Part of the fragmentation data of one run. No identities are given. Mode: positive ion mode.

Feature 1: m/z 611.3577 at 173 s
<peaks>
87.0408,1162
89.0548,9603
95.0442,1409
111.0412,1086
113.0544,1143
125.0578,1238
131.0692,1619
133.0828,9999
155.0685,1790
177.1118,5925
178.0955,1257
178.1131,1200
195.1216,1753
239.1488,1086
243.1205,2609
283.1706,1790
287.1476,1924
303.1716,2267
313.1754,1105
316.1802,1524
327.2068,1733
331.1755,2401
337.1049,1943
344.1723,1162
371.2245,2628
375.2083,1448
415.2582,1677
437.2384,2019
460.2303,1105
567.3267,1276
600.3359,2649
600.8336,1982
608.3143,5390
608.8179,3315
609.2697,1276
609.3323,4647
</peaks>

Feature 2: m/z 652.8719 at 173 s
<peaks>
89.0545,1737
133.0835,3408
134.0904,291
175.0943,300
177.1104,1848
195.1158,366
221.1385,706
243.1217,802
261.1321,811
283.1743,583
287.1478,733
305.1584,914
331.1776,381
337.1048,9999
338.1066,1817
349.1874,607
350.1874,312
375.2014,595
393.2091,1544
415.2548,324
437.2377,1172
481.2628,997
525.2873,727
565.2820,282
569.3180,358
633.3671,1058
633.8705,529
634.3678,433
641.8789,1322
642.3884,829
642.8928,366
644.3604,5224
644.8612,3962
645.3633,1244
650.3955,451
650.9043,288
</peaks>

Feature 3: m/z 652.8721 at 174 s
<peaks>
87.0404,577
89.0549,2403
133.0829,3174
175.0975,425
177.1105,1534
195.1241,525
221.1353,385
239.1471,480
261.1286,480
283.1752,453
287.1481,605
303.1707,382
305.1593,546
327.2025,468
331.1776,368
331.2041,463
337.1053,9999
338.1091,1999
349.1823,463
375.2017,373
393.2103,594
437.2352,598
481.2629,674
525.2831,568
622.3463,387
633.3655,1638
633.8692,596
634.3663,458
641.8817,1372
642.3828,1351
642.8864,553
644.3600,6074
644.8625,4091
645.3631,2225
650.8979,477
652.8633,3679
</peaks>

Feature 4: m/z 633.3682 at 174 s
<peaks>
89.0554,6681
95.0476,989
133.0833,9999
134.0883,1187
157.0861,890
177.1110,4471
199.0885,977
217.1075,879
221.1350,2284
239.1509,2153
243.1221,1571
261.1283,1702
283.1721,1912
287.1459,1922
305.1715,1033
327.2009,1670
331.1761,1450
337.1060,989
343.1578,977
344.1660,1483
349.1851,1384
371.2300,1230
375.1970,890
415.2541,857
437.2315,1758
459.2858,912
481.2558,1208
503.3056,944
525.2857,835
589.3419,1274
622.3493,3801
622.8553,4284
630.3294,5911
630.8370,2757
631.3149,901
631.3646,2241
</peaks>

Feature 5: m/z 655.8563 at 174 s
<peaks>
87.0416,348
89.0553,2366
133.0826,4112
134.0869,378
155.0677,303
175.0935,417
177.1116,1184
217.1071,479
221.1379,431
243.1191,497
261.1328,336
283.1787,545
287.1492,536
305.1570,1134
306.1566,351
327.1982,372
331.1936,577
337.1061,732
338.1062,1381
349.1830,539
375.2015,533
393.2118,458
419.2267,473
437.2370,530
481.2588,556
507.2791,375
525.2901,548
644.3624,2839
644.8677,2238
645.3611,1164
645.8655,423
652.3431,2194
652.8439,2182
653.3501,1880
653.8566,830
655.8536,9999
</peaks>

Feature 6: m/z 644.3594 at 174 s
<peaks>
87.0404,1759
89.0552,9999
133.0841,9682
137.0588,1680
149.0534,1067
177.1114,6303
180.1000,1660
199.0958,2925
221.1394,1561
239.1469,2470
243.1207,2331
305.1630,1798
315.1308,1600
319.1768,1166
327.2043,1146
331.1790,1127
332.1497,1344
347.1690,969
349.1839,3161
393.2100,4170
415.2469,988
420.2308,1600
437.2353,2944
463.2546,2055
481.2596,2273
482.2643,1067
525.2905,1127
581.3515,1106
613.3361,988
633.3769,2785
633.8629,2668
641.8884,2688
642.3036,1402
642.3454,1106
642.3818,2213
644.3592,6049
</peaks>

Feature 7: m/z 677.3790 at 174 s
<peaks>
89.0554,2686
133.0837,6645
134.0878,798
177.0808,450
177.1090,2849
195.1232,759
217.1060,978
221.1416,596
261.1278,1152
265.1677,517
287.1472,596
305.1579,1624
327.2039,545
337.1054,3187
349.1841,1939
365.1361,4563
366.1390,989
375.2036,500
393.2106,2108
419.2266,742
437.2398,1366
481.2674,1056
525.2980,972
609.3132,472
653.3456,596
666.3707,5873
666.8719,5234
667.3742,1512
667.8809,461
668.3823,500
674.3561,9999
674.8616,6566
675.3695,3086
675.8719,1349
</peaks>

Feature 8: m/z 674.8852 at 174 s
<peaks>
87.0396,602
89.0551,3034
133.0838,5746
177.1109,3027
195.1197,465
221.1395,1200
239.1478,665
243.1223,833
261.1303,727
283.1752,861
287.1510,1313
305.1598,1451
327.1951,485
331.1793,688
337.1040,923
349.1838,814
365.1371,1618
371.2048,454
375.2026,567
393.2117,989
437.2348,1232
481.2613,1185
525.2902,579
644.3672,680
655.3828,1396
655.8813,1274
663.8977,3547
664.3969,2026
664.9008,853
666.3735,9999
666.8740,7763
667.3771,2459
667.8857,528
672.4054,981
672.8995,673
674.8780,8261
</peaks>

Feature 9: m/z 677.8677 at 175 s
<peaks>
87.0380,294
89.0552,1448
133.0829,2525
175.0956,212
177.1117,1342
217.1086,391
221.1403,345
239.1496,221
243.1188,270
261.1311,469
287.1463,402
305.1569,398
306.1636,243
331.1756,261
337.1055,917
338.1115,232
349.1846,756
365.1368,1915
366.1400,334
371.2252,221
393.2117,738
419.2361,230
437.2366,621
463.2534,219
481.2639,584
525.2887,402
666.3726,2667
666.8734,2640
667.3752,1046
667.8832,305
674.3546,2121
674.8665,2553
675.3694,1134
675.8801,734
676.3605,219
677.8673,9999
</peaks>

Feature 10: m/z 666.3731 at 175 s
<peaks>
89.0563,4533
131.0677,784
133.0826,7538
134.0866,758
151.0955,891
177.1116,5107
180.1015,1582
195.1171,1037
221.1344,1568
239.1459,718
243.1197,1383
283.1745,718
287.1481,1676
303.1664,731
305.1609,1503
349.1808,1356
353.1855,758
375.1992,2074
415.2573,838
419.2305,997
437.2397,1210
459.2402,784
481.2673,811
525.1598,838
525.2856,1582
551.3040,838
655.3843,3059
655.8887,1383
656.3902,1170
663.2613,1144
663.3554,838
663.8972,2632
664.2094,891
664.3450,1037
664.3954,1595
666.3754,9999
</peaks>

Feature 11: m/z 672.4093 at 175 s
<peaks>
89.0562,4711
107.0677,875
133.0836,6757
137.0578,775
177.1102,3838
217.1036,686
239.1471,925
283.1743,1004
287.1488,825
305.1579,1720
331.1774,1053
349.1843,1571
371.2343,974
375.2001,944
393.2059,1680
394.2162,606
415.2492,845
437.2344,1968
459.2438,716
481.2606,2395
507.2804,785
525.2901,1789
569.3143,656
613.3409,586
653.3568,745
655.3868,2356
655.8788,1849
663.8947,6142
664.3948,4045
664.8826,1093
666.3755,9999
666.8705,5170
667.3775,1193
667.8840,805
670.3983,835
672.4022,2385
</peaks>

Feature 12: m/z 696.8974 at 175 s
<peaks>
87.0413,626
89.0562,3361
133.0828,5327
137.0554,515
177.1107,2697
199.0937,537
217.1045,554
221.1360,933
243.1196,779
261.1311,562
283.1771,967
287.1477,1061
303.1704,584
305.1555,1452
327.2004,716
349.1780,814
371.2301,695
375.1995,626
393.2098,1001
437.2388,946
481.2672,950
482.2642,592
525.2887,1222
677.3982,2044
677.8942,989
678.3974,776
685.9093,5483
686.4117,3369
686.9102,1559
688.3848,9237
688.8889,9457
689.3880,2783
689.8890,554
694.4207,1909
694.9223,1461
696.8873,9999
</peaks>

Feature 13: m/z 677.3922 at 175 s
<peaks>
87.0373,990
89.0545,5736
90.0592,958
131.0718,893
133.0836,9999
137.0585,980
151.0965,1152
155.0702,850
175.0957,1679
177.1126,4799
221.1359,2045
239.1495,1689
261.1291,980
283.1755,1689
287.1457,1313
303.1652,958
305.1564,1044
331.1782,893
337.1018,1474
349.1843,1108
365.1354,5393
393.2076,2056
415.2559,1098
419.2261,1679
437.2280,1260
459.2783,839
470.2721,818
481.2626,1658
525.2900,818
666.3703,5146
666.8759,4822
667.3715,1420
667.8764,883
674.3541,6133
674.8652,5844
675.3643,2712
</peaks>

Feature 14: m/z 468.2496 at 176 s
<peaks>
89.0558,1291
99.0570,173
124.0738,178
133.0844,975
156.0764,429
180.1010,390
193.1060,186
212.1372,178
221.1243,169
269.1295,195
271.1458,438
272.1047,217
285.1615,459
286.1638,264
303.1747,221
304.6678,199
320.0818,165
331.1773,273
336.7704,160
337.0966,173
343.1652,1551
344.1743,8080
345.1764,2365
346.1784,355
352.0948,169
355.1644,165
363.8418,165
424.9667,156
434.1944,191
437.2374,243
449.2086,208
450.2421,208
462.8743,165
466.2037,234
466.2926,438
468.2495,9999
</peaks>

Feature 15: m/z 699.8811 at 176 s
<peaks>
87.0392,291
89.0561,1148
133.0831,2086
134.0898,253
155.0659,242
166.0883,218
177.1124,617
221.1371,264
261.1305,408
305.1585,645
327.2073,272
331.1766,272
349.1837,547
371.1986,242
393.2130,528
419.2235,218
437.2402,544
438.2394,209
448.2550,226
481.2560,615
525.2869,530
526.2990,226
569.3129,283
570.3215,272
613.3526,248
666.3630,299
688.3821,2769
688.8859,1773
689.3951,753
689.8989,291
696.3644,2200
696.8727,2432
697.3887,1632
697.9015,871
698.3719,547
699.8784,9999
</peaks>

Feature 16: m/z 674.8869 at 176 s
<peaks>
87.0404,896
89.0562,7104
131.0672,1066
133.0840,9999
175.0955,2131
177.1107,5917
178.1133,1647
195.1185,1549
199.0967,1005
221.1365,2009
239.1501,2385
261.1325,1319
283.1736,2252
287.1480,1876
305.1557,1235
309.1896,944
327.2027,1489
365.1369,1839
375.1981,969
393.2155,1344
419.2350,1150
437.2316,1283
481.2619,1029
499.2832,956
507.2759,1029
525.2815,1089
569.3189,969
663.9037,1598
664.4001,1211
664.8801,981
666.3748,6015
666.8700,4987
671.2380,992
672.2965,1066
672.3993,944
672.9171,1876
</peaks>

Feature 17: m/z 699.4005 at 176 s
<peaks>
87.0404,1126
89.0557,6418
133.0833,9999
134.0883,1441
155.0678,969
177.1103,4176
178.1158,838
195.1203,1427
221.1394,1806
233.0753,930
239.1447,1781
283.1732,2199
287.1477,1362
305.1570,1466
320.1818,838
327.1999,1100
331.1750,1296
375.2056,1531
393.2050,1284
415.2555,1833
419.2290,851
426.2375,877
437.2363,995
459.2740,1270
463.2477,1113
503.3189,903
525.2850,1951
551.2960,864
684.2112,890
688.3913,3889
688.8934,2160
689.3842,1414
696.3663,8482
696.8732,5354
697.3916,3418
697.8668,1715
</peaks>

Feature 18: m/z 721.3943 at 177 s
<peaks>
89.0558,775
133.0829,1410
155.0699,138
177.1129,450
199.0959,148
217.0912,130
221.1352,188
250.1407,142
283.1724,122
288.1597,136
303.1706,181
305.1565,254
306.1563,113
327.1969,107
349.1828,313
375.2038,109
393.2080,388
394.2129,126
419.2402,130
437.2338,412
463.2537,124
481.2610,316
511.1196,206
525.2771,140
526.3096,122
547.3347,115
569.3142,256
613.3441,218
710.4011,808
710.9088,662
711.4012,307
718.2577,146
718.3801,1532
718.8954,1791
719.3884,751
721.3901,9999
</peaks>

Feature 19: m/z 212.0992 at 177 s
<peaks>
105.0297,2654
106.0327,197
149.0577,9999
150.0607,1031
</peaks>

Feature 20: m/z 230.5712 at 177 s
<peaks>
105.0301,9999
106.0300,431
125.0221,546
129.9623,497
145.0146,1341
149.0595,2549
149.1257,315
150.0602,8227
151.0621,348
160.9516,447
163.0075,331
163.0273,1837
171.9784,497
178.9995,1970
181.0295,480
181.1237,315
181.9597,331
196.1053,364
197.0091,2235
199.0043,315
204.0237,397
207.0603,381
211.1249,331
212.1013,331
214.9842,414
215.0208,4602
217.9069,331
225.0640,1755
226.0670,381
</peaks>

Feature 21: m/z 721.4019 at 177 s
<peaks>
87.0354,325
89.0553,1891
113.0546,512
133.0831,3735
134.0875,325
137.0585,376
175.0999,381
177.1128,1053
219.1250,677
221.1395,547
239.1480,501
243.1263,399
245.1337,387
283.1745,376
287.1468,421
289.1546,313
327.2031,416
331.1753,803
371.2238,552
375.1982,973
415.2502,529
437.2227,444
437.2492,313
463.2502,370
481.2635,854
507.2739,364
525.2922,677
569.3186,330
653.3440,416
710.4009,1008
710.9026,1053
711.4070,718
718.3785,1863
718.8977,2335
719.4092,1526
721.3931,9999
</peaks>

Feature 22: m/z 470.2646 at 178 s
<peaks>
86.0923,84
89.0461,103
116.0717,82
149.0583,103
156.0762,166
194.0846,105
233.0790,166
237.0705,107
261.1069,111
262.1144,98
263.0959,109
272.1426,86
277.1099,92
283.1151,92
285.1572,119
292.1839,92
303.1718,111
335.1571,103
343.1654,113
344.1706,652
345.0500,105
345.1821,2235
346.1483,84
346.1838,864
385.1679,94
387.1318,90
428.4753,78
452.1757,82
467.2245,121
467.2842,96
467.3184,111
468.1543,135
468.1966,113
468.2528,812
468.3080,1149
470.2642,9999
</peaks>

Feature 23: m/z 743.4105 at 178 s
<peaks>
87.0388,459
89.0565,879
133.0843,2308
155.0639,265
177.1088,1101
178.1110,241
217.0976,261
221.1336,502
239.1483,381
269.1382,285
283.1703,299
294.1620,285
305.1629,338
309.1889,251
327.2020,449
337.1087,285
349.1869,497
375.2007,420
393.2119,246
415.2576,256
437.2390,386
481.2598,304
507.2843,270
525.2880,464
569.3088,449
570.3156,323
618.2059,319
657.3667,377
732.4100,1294
732.9098,1274
733.4006,454
740.3981,1279
740.9203,3003
741.4271,2274
741.9103,975
743.4038,9999
</peaks>

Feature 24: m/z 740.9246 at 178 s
<peaks>
87.0391,3220
89.0559,4016
117.0887,1133
133.0829,9999
155.0676,1789
175.0926,1490
177.1130,6103
221.1352,1490
239.1496,3320
265.1648,1232
331.1785,1293
337.1042,1153
349.1857,1213
393.2122,1153
404.2298,1312
415.2345,1312
437.2406,2981
463.2527,1789
551.3085,1153
570.3175,1670
594.5254,1193
635.3769,1213
721.4301,1809
729.9319,2207
730.4312,2961
730.9382,2068
732.4117,4909
732.9196,3698
733.4149,1769
733.9268,1650
737.2591,1610
738.2850,1213
738.4517,1789
738.9504,2267
739.2170,1232
740.9185,9623
</peaks>

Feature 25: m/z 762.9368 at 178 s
<peaks>
87.0428,848
89.0536,1454
133.0837,8163
134.0853,1055
175.0962,917
177.1120,3217
221.1048,969
221.1371,1435
239.1498,1124
269.1387,709
287.1509,779
305.1558,1972
327.1992,1297
328.2048,882
331.1828,1142
375.2087,1816
393.2152,744
419.2316,709
437.2409,1626
481.2639,1211
525.2939,1626
526.2863,951
569.3091,1297
613.3384,986
706.7049,761
740.1262,796
743.9312,934
751.9389,2527
752.4511,2335
754.4242,5414
754.9306,3720
755.4378,1297
760.3642,831
760.4520,2854
760.9590,1695
762.9319,9999
</peaks>

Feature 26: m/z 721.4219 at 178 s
<peaks>
89.0565,7923
131.0695,1283
133.0831,9999
134.0845,1308
155.0988,1205
177.1086,3000
181.0860,1154
200.0204,1231
221.1376,1846
239.1541,1719
245.1498,1359
261.1363,1359
287.1585,1846
303.1824,1616
305.1572,1410
327.1987,2283
371.2413,1616
393.2013,1744
394.2184,1487
404.2202,1334
432.1649,1180
437.2361,1513
473.2106,2180
481.2694,1308
688.3923,1154
703.2120,1129
710.3957,1436
710.8986,2744
717.7212,1180
718.2731,1565
718.3082,1385
718.3882,2026
718.8862,4820
719.2739,1283
719.4126,1538
719.8984,1898
</peaks>

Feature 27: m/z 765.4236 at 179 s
<peaks>
89.0571,1119
131.0651,229
133.0812,1648
177.1112,1191
221.1360,605
283.1675,497
287.1527,361
299.1337,233
303.1728,365
305.1569,241
327.2010,305
357.1922,241
371.2274,313
393.2087,285
419.2274,321
437.2515,333
463.2674,236
481.2615,233
505.2658,241
507.2849,269
526.3018,236
547.2776,220
569.3107,245
613.3381,245
718.3965,289
754.4196,1651
754.9269,1091
755.4324,569
761.9677,213
762.2974,233
762.4071,1913
762.9356,2990
763.2851,253
763.3427,381
763.4390,2658
765.4178,9999
</peaks>

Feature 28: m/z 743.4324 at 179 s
<peaks>
89.0546,2401
133.0846,9999
175.0930,1435
177.1093,5194
195.1178,1670
217.1043,1122
219.1297,940
221.1471,1070
224.1256,1149
279.1448,1044
286.1792,1018
287.1497,1880
305.1465,966
327.1993,2559
349.1882,966
375.2018,1149
385.2019,1175
437.2342,1540
466.1824,1070
481.2619,1227
526.3032,992
569.3195,1462
579.2009,1357
713.6700,966
728.9891,1070
732.4216,5038
732.9276,1279
733.9079,1645
740.3642,1775
740.4082,2011
740.8619,1488
740.9127,6084
741.2251,1619
741.3054,1619
741.3985,2583
741.9265,1749
</peaks>

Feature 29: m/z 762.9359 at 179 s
<peaks>
89.0554,4194
90.0584,2457
131.0680,2416
133.0826,5634
177.1097,8559
195.1185,2839
217.1018,1949
243.1279,2966
303.1448,1949
303.1708,2585
305.1538,3518
314.1148,2541
331.1719,1991
349.1897,3645
371.2267,2330
393.2235,2668
437.2412,2160
446.2267,2287
463.2438,1907
478.9467,1864
481.2628,3474
525.2855,3813
569.3224,4152
581.2390,1907
630.3671,1907
732.4101,1822
751.9384,5424
752.4442,3261
754.4285,7162
754.9236,6357
755.4204,3220
760.3066,2668
760.4645,3220
760.9860,2966
761.4313,2373
762.9251,9999
</peaks>

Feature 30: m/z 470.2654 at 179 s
<peaks>
132.1021,595
156.0735,474
166.0839,1166
174.8415,377
177.1257,401
182.1111,377
261.1182,474
271.1120,377
279.1174,389
280.0963,559
300.1358,389
303.1770,1312
328.1208,1069
341.2717,401
344.1686,535
345.1816,3462
346.1337,3159
346.1854,960
347.1365,802
376.1298,377
384.6946,389
401.7255,389
412.8399,389
415.1192,437
416.1013,425
449.2978,449
452.2549,425
453.1863,522
455.1567,510
467.1816,437
467.2865,923
468.1595,839
468.2250,522
468.2651,862
468.3078,3608
470.2653,9999
</peaks>

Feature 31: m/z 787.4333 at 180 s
<peaks>
89.0544,923
131.0693,434
133.0833,2280
167.0828,377
175.0883,434
177.1089,1404
217.1038,405
283.1756,405
331.1727,452
346.8744,367
350.1871,367
393.2095,386
403.1778,386
459.2931,415
481.2688,651
482.2267,509
499.2441,386
525.2979,707
531.1724,367
535.2839,396
552.3086,415
569.3090,660
625.9735,471
657.3851,452
733.7400,556
776.4565,1470
776.9425,509
783.4858,452
784.2486,377
784.3011,575
784.4244,2413
784.9479,3213
785.2830,424
785.3588,396
785.4558,2384
787.4296,9999
</peaks>

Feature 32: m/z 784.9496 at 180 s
<peaks>
87.0397,2923
89.0564,3450
133.0842,7655
144.0737,2163
176.0701,2923
177.1120,7603
243.1229,2572
283.1787,2631
291.1685,3156
327.1992,3274
371.2271,2339
375.1994,2339
376.1768,1988
393.2100,2280
394.2108,2339
415.2538,2163
432.1851,1988
481.2350,1988
482.2668,2047
525.2891,3156
531.1957,2221
535.1540,2572
569.3167,2455
570.3236,2221
580.3541,2515
633.5530,2163
719.6107,2572
734.6011,1988
765.4369,3215
773.9632,2923
776.4509,4793
776.9340,2864
777.4362,2807
782.4828,5669
783.3085,2807
784.9399,9999
</peaks>

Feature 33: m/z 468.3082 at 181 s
<peaks>
110.0658,410
133.0841,190
144.0737,185
152.1027,196
156.0646,208
166.0838,242
175.0759,179
178.2208,225
180.1020,1310
256.1181,179
291.1905,173
294.1854,225
303.1738,1067
343.1428,213
345.1471,213
345.1734,260
346.1292,421
347.1595,1004
351.2314,173
360.6770,190
373.1140,185
385.2222,196
407.6673,208
422.3022,756
423.2892,213
424.3098,208
426.8173,179
443.1713,196
449.1091,190
450.3144,219
465.2614,208
466.0942,196
466.2622,231
466.2964,346
466.3361,179
468.3045,9999
</peaks>

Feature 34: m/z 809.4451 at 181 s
<peaks>
89.0557,2084
99.0405,550
113.0576,617
133.0837,1683
137.0551,1017
177.1112,666
180.1001,1400
215.0859,583
217.0552,650
217.1198,650
304.1790,817
309.1497,684
349.1949,617
373.1836,716
396.2075,550
415.2542,633
430.3382,617
481.2595,633
494.2305,1583
499.2695,767
503.3039,700
525.2977,917
653.2281,567
668.7625,600
692.3848,600
743.7346,650
798.3410,700
798.4454,700
800.4705,583
806.3106,617
806.4069,716
806.4606,933
806.9590,3383
807.4258,1000
807.4655,2066
809.4442,9999
</peaks>

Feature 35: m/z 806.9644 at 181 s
<peaks>
89.0550,2888
107.0868,1339
133.0802,4267
147.0792,1799
166.0889,2218
177.0917,1422
202.0825,1925
225.1259,2595
303.1700,1841
322.1533,1673
327.1987,3137
367.1749,1548
371.2164,1339
415.2537,1422
481.2705,1548
491.1357,1632
493.1516,1758
494.2269,4685
495.2265,1632
503.2025,1465
525.2911,2385
574.7216,2134
576.8490,1380
631.1459,1673
637.3301,1380
671.2505,2595
701.4138,1632
715.1973,1925
766.4386,1465
789.2621,1380
790.2449,1841
792.4036,1882
796.4807,1673
798.9697,1548
804.8399,1673
806.9565,9999
</peaks>

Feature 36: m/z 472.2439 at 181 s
<peaks>
138.0903,301
166.0851,516
168.0671,265
168.0973,170
173.0784,205
180.1001,8110
181.1034,1202
182.1096,321
257.1311,290
268.1035,281
291.1662,190
292.1686,290
293.1893,321
303.0950,185
303.1706,9999
304.1736,1719
305.1734,461
314.1180,235
328.1186,215
343.1233,240
345.1475,912
346.1287,2524
347.1593,9057
348.1636,2059
362.1184,200
396.2758,190
423.3036,235
433.1798,185
440.1491,195
454.2254,180
464.1960,260
469.3084,1573
470.1516,220
470.2289,341
470.3203,366
472.2454,8651
</peaks>

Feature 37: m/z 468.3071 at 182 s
<peaks>
81.0313,301
121.1088,343
156.0767,535
166.0862,485
180.1017,3745
223.0881,309
226.1063,318
234.0899,318
251.0644,309
262.0224,318
291.1781,485
296.1477,284
300.1761,284
303.1696,2976
308.0946,267
308.1623,318
319.1208,401
320.1189,267
323.0889,368
323.8141,309
330.2548,284
336.1436,267
343.1700,410
345.1421,1722
346.1304,1857
347.0874,426
347.1595,4907
348.1639,401
420.7047,267
422.3057,677
451.1507,585
460.0866,401
465.2733,477
466.2091,594
466.2850,309
468.3070,9999
</peaks>

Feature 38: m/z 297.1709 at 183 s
<peaks>
83.0822,3855
110.0380,373
110.0550,995
121.0850,342
124.0733,4331
125.0800,3408
126.0878,9711
127.0902,1399
163.0796,311
166.0858,383
176.0060,404
180.1019,497
198.0323,352
208.1109,300
224.1262,352
225.1352,529
225.1578,300
227.1440,663
257.0334,342
264.1250,456
267.1532,622
269.1233,383
270.1332,922
271.1416,912
283.1433,1088
285.1593,3347
286.1582,601
287.1609,653
288.1708,881
295.1559,394
297.1702,9999
</peaks>

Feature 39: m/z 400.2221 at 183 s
<peaks>
124.0718,9999
125.0794,882
130.0587,829
161.0601,962
163.0715,1177
165.0764,856
166.0842,1444
177.9765,989
208.1317,802
236.0057,989
245.1407,1203
254.1472,882
255.1342,1069
262.1447,936
270.1168,882
272.1216,1310
278.0881,802
293.1051,802
300.1667,936
304.0791,829
304.1758,856
307.1635,775
324.6570,909
325.1463,1684
325.6560,1096
327.0006,802
328.1018,856
328.6516,1898
329.1279,829
335.6783,856
337.6834,5053
338.1805,3022
339.0811,962
382.1331,909
386.2059,1150
398.1369,882
</peaks>

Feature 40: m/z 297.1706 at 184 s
<peaks>
83.0809,3984
96.0781,606
110.0570,390
124.0739,6054
125.0806,3579
126.0886,9999
127.0909,1144
132.0817,646
133.0682,404
152.0729,457
164.0665,525
166.0863,807
167.1728,498
181.9988,390
193.0141,444
204.1127,525
206.1242,404
210.1150,646
211.1244,377
212.1330,794
222.1301,390
225.1298,606
226.1410,431
251.0948,485
251.1161,404
265.1323,687
269.1304,457
270.1288,390
271.1385,781
272.1490,377
283.1449,1722
284.1574,525
285.1601,3498
286.1624,404
295.1485,942
297.1702,5410
</peaks>

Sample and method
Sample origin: Homo sapiens
Instrument: maXis
Dataset: DrugMetabolism
Repository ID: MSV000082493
